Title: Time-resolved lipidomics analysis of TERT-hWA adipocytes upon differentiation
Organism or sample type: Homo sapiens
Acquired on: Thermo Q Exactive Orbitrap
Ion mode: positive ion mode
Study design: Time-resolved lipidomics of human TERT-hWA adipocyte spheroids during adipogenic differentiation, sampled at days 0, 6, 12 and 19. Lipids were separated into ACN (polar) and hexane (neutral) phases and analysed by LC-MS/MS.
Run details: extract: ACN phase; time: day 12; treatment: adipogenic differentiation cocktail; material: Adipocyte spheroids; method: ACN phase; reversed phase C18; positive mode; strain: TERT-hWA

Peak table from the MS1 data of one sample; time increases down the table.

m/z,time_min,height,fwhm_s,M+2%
290.2329,7.07,3.2e4,35,-
283.1905,7.07,3.2e4,91,-
366.2642,7.07,3.0e4,30,-
368.8720,7.07,2.8e4,30,-
314.2327,7.07,2.7e4,22,-
297.1313,7.07,2.6e4,30,-
412.8537,7.11,9.8e4,375,-
348.2385,7.11,4.1e4,257,-
373.0697,7.11,3.8e4,244,-
273.1389,7.11,3.3e4,80,-
290.1601,7.11,3.1e4,40,-
295.1156,7.11,3.0e4,32,-
344.2072,7.11,3.0e4,24,-
364.3063,7.11,2.7e4,21,-
490.8700,7.15,1.2e5,346,-
640.1957,7.15,1.0e5,11,-
294.1917,7.15,3.7e4,158,-
445.3314,7.15,3.6e4,16,-
541.4510,7.15,3.4e4,166,-
606.7880,7.15,3.3e4,94,-
330.2641,7.15,3.1e4,75,-
580.2289,7.20,1.6e5,27,31
804.2649,7.20,1.1e5,11,-
759.5029,7.20,3.9e4,24,-
427.8472,7.20,3.3e4,118,-
332.2435,7.20,3.2e4,83,-
374.2542,7.20,3.2e4,24,-
647.4233,7.24,1.6e5,11,-
710.4917,7.24,1.3e5,11,-
420.4053,7.24,9.2e4,38,-
1187.6815,7.24,6.4e4,11,-
446.8882,7.24,6.1e4,316,-
641.8382,7.24,5.6e4,279,-
698.7923,7.24,5.5e4,273,-
448.4003,7.24,5.4e4,43,-
371.1016,7.24,4.9e4,30,-
332.9159,7.24,4.1e4,284,-
320.2437,7.24,3.3e4,72,-
322.2954,7.24,3.0e4,104,-
1159.6860,7.29,1.5e5,13,-
1138.7574,7.29,9.5e4,11,-
1143.7119,7.29,8.0e4,11,-
582.8631,7.29,3.0e4,27,-
514.8762,7.33,4.4e4,190,-
709.8258,7.33,4.2e4,174,-
268.1757,7.33,3.8e4,166,-
326.2542,7.33,3.3e4,67,-
282.8351,7.33,2.8e4,24,-
818.7819,7.38,5.8e4,209,-
684.8041,7.38,4.8e4,241,-
538.8003,7.38,4.0e4,252,-
468.8907,7.38,3.2e4,121,-
563.8224,7.38,3.1e4,16,-
469.3642,7.38,2.8e4,27,-
534.4527,7.42,1.0e5,45,-
363.9301,7.42,6.1e4,306,-
340.2122,7.42,3.6e4,40,-
308.2073,7.42,2.7e4,19,-
915.6698,7.47,1.7e5,22,23
859.6070,7.47,1.2e5,37,-
534.3951,7.47,1.0e5,11,-
520.4372,7.47,9.8e4,51,-
510.3564,7.47,8.0e4,40,-
369.8882,7.47,7.7e4,340,-
626.8453,7.47,6.9e4,290,-
376.3789,7.47,5.8e4,46,-
453.8614,7.47,3.0e4,24,-
352.1032,7.47,2.8e4,32,-
546.8320,7.51,1.1e5,308,-
447.3150,7.51,4.1e4,29,-
719.8547,7.51,3.8e4,144,-
752.7915,7.51,3.8e4,215,-
284.2224,7.51,2.9e4,64,-
427.3800,7.51,2.8e4,19,-
317.1363,7.51,2.7e4,43,-
330.3005,7.51,2.7e4,22,-
830.8085,7.51,2.7e4,21,-
280.0971,7.51,2.4e4,19,-
478.8444,7.56,1.3e5,380,-
571.3792,7.56,5.5e4,11,-
268.1547,7.56,4.4e4,236,-
437.8755,7.60,8.2e4,359,-
777.8133,7.60,4.0e4,110,-
283.2262,7.60,3.1e4,35,-
974.8146,7.60,3.1e4,24,-
489.8765,7.60,3.1e4,29,-
400.2336,7.60,3.1e4,32,-
844.7944,7.60,3.0e4,75,-
374.2538,7.60,2.9e4,21,-
750.7945,7.65,6.5e4,244,-
708.8211,7.65,6.0e4,279,-
499.9052,7.65,5.1e4,306,-
762.8208,7.65,3.8e4,169,-
563.8223,7.65,3.0e4,29,-
694.8330,7.69,5.5e4,314,-
472.4384,7.69,5.4e4,35,-
631.8093,7.69,2.9e4,35,-
411.1726,7.73,3.8e4,177,-
271.2270,7.73,3.5e4,179,-
278.2694,7.73,3.4e4,174,-
311.1847,7.73,2.7e4,29,-
778.5392,7.78,1.5e5,21,-
548.4683,7.78,1.2e5,43,-
307.1904,7.78,5.1e4,43,-
964.7863,7.78,3.9e4,37,-
828.8105,7.82,7.7e4,247,-
764.5446,7.82,7.5e4,16,-
476.9062,7.82,3.1e4,91,-
385.1541,7.82,2.9e4,32,-
381.1891,7.82,2.8e4,13,-
281.1652,7.82,2.7e4,24,-
283.1755,7.82,2.5e4,19,-
728.5235,7.87,1.1e5,38,-
463.3194,7.87,8.8e4,43,-
499.3192,7.91,1.6e5,35,-
378.9008,7.91,6.0e4,343,-
280.0971,7.91,2.5e4,24,-
589.3898,7.96,1.2e5,11,-
575.5043,7.96,1.0e5,13,-
853.4825,7.96,9.4e4,11,-
857.5162,7.96,8.4e4,11,-
835.5344,7.96,6.9e4,11,-
320.2437,7.96,3.2e4,35,-
809.5184,8.00,1.7e5,11,-
831.5005,8.00,1.6e5,11,-
448.4367,8.00,5.4e4,27,-
330.2282,8.00,2.6e4,35,-
881.5161,8.04,1.3e5,11,-
859.5340,8.04,9.1e4,11,-
599.5046,8.04,9.1e4,11,-
330.2640,8.04,3.5e4,107,-
662.5128,8.09,5.2e4,22,-
332.2435,8.09,2.8e4,27,-
583.8799,8.14,6.7e4,258,-
537.3563,8.18,9.7e4,19,-
760.5133,8.18,7.8e4,32,-
328.2484,8.18,3.2e4,147,-
297.1313,8.18,2.6e4,19,-
756.4799,8.23,1.3e5,16,-
778.4620,8.23,9.2e4,16,-
330.1702,8.23,3.3e4,40,-
292.2121,8.23,3.2e4,72,-
777.8130,8.23,3.0e4,21,-
784.5140,8.27,5.2e4,11,-
462.1471,8.27,3.8e4,86,-
468.8907,8.27,3.5e4,105,-
327.3820,8.27,2.8e4,48,-
325.1997,8.27,2.7e4,27,-
393.3395,8.32,5.6e4,22,-
497.3610,8.32,5.3e4,29,-
567.8921,8.32,4.0e4,177,-
766.7790,8.32,3.9e4,32,-
654.2477,8.36,1.6e5,19,40
651.8675,8.36,4.9e4,306,-
445.3357,8.36,4.6e4,11,-
273.1389,8.36,2.9e4,13,-
844.7939,8.36,2.8e4,27,-
573.8506,8.40,6.4e4,271,-
906.8268,8.40,4.6e4,171,-
483.2914,8.40,4.1e4,11,-
352.1031,8.40,3.2e4,48,-
964.7864,8.45,3.4e4,27,-
257.1365,8.45,3.2e4,72,-
830.5758,8.49,9.8e4,13,-
475.3789,8.49,5.4e4,35,-
697.5258,8.49,4.5e4,19,-
371.1014,8.49,3.5e4,19,-
538.1461,8.49,3.4e4,19,-
476.9061,8.49,3.2e4,27,-
343.1730,8.49,3.0e4,38,-
508.8576,8.49,2.9e4,24,-
271.1533,8.49,2.8e4,32,-
399.1784,8.54,4.4e4,217,-
700.4889,8.54,3.9e4,11,-
299.2584,8.54,3.4e4,187,-
554.1957,8.54,2.8e4,13,-
724.5075,8.58,1.1e5,19,-
888.4958,8.58,8.6e4,21,-
569.3852,8.58,7.8e4,13,-
696.4757,8.58,5.9e4,16,-
704.5867,8.58,5.2e4,21,-
312.2530,8.58,5.1e4,383,-
956.4822,8.58,4.2e4,13,-
582.8628,8.58,3.2e4,24,-
313.2357,8.58,3.2e4,102,-
806.5699,8.63,1.7e5,43,-
730.4704,8.63,1.2e5,21,-
730.4855,8.63,8.9e4,19,-
679.4499,8.63,6.7e4,16,-
810.4790,8.63,4.7e4,16,-
802.5349,8.63,4.0e4,16,-
312.3262,8.63,3.1e4,35,-
701.4322,8.63,3.1e4,11,-
874.5573,8.67,1.1e5,19,-
704.4588,8.67,5.1e4,21,-
404.4101,8.67,4.4e4,21,-
385.1841,8.67,4.1e4,198,-
316.1756,8.67,3.4e4,70,-
732.4561,8.71,1.6e5,11,-
794.4917,8.71,1.2e5,27,-
